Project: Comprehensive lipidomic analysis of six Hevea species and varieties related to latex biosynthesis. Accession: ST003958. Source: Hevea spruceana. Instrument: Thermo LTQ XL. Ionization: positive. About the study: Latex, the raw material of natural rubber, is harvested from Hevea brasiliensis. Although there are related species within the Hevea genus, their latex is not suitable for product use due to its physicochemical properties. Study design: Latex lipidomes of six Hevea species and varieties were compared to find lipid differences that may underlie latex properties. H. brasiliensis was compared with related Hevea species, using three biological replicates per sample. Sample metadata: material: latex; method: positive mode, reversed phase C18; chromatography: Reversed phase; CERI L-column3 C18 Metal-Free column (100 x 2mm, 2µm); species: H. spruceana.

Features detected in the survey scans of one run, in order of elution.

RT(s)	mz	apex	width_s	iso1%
5	1146.6	2.5e3	20	-
12	341.1	3.5e3	10	-
21	341.1	3.2e3	4	-
26	221.0	2.1e3	3	-
28	204.6	1.4e3	7	-
33	356.1	2.7e3	5	-
35	221.1	3.8e3	14	-
36	1181.1	2.2e3	5	-
39	341.1	3.7e3	7	-
39	1146.6	2.6e3	13	-
40	355.1	7.9e3	11	-
44	299.1	5.2e3	27	-
44	341.1	2.9e3	6	-
44	356.0	2.5e3	6	-
48	221.1	4.6e3	70	-
50	503.1	2.6e3	6	-
51	1314.5	2.6e3	3	-
53	341.1	4.0e3	8	-
53	355.1	8.3e3	20	-
54	359.0	5.0e3	19	-
58	415.0	5.9e3	46	-
59	223.1	2.9e3	7	-
59	1181.1	2.0e3	8	-
60	1146.6	2.3e3	6	-
62	430.1	2.1e3	12	-
67	629.4	6.1e3	11	-
70	216.1	8.6e3	11	-
70	293.1	5.1e3	11	-
70	643.4	3.4e3	18	-
72	268.1	4.8e3	9	-
75	385.3	3.8e3	20	-
75	341.1	2.8e3	24	-
78	298.2	8.7e3	18	-
78	499.3	8.0e3	22	-
78	555.4	3.4e3	18	-
82	202.1	6.8e3	22	-
82	768.5	6.8e3	26	52
82	699.4	6.2e3	15	-
82	896.6	3.1e3	15	-
91	467.3	6.4e3	19	-
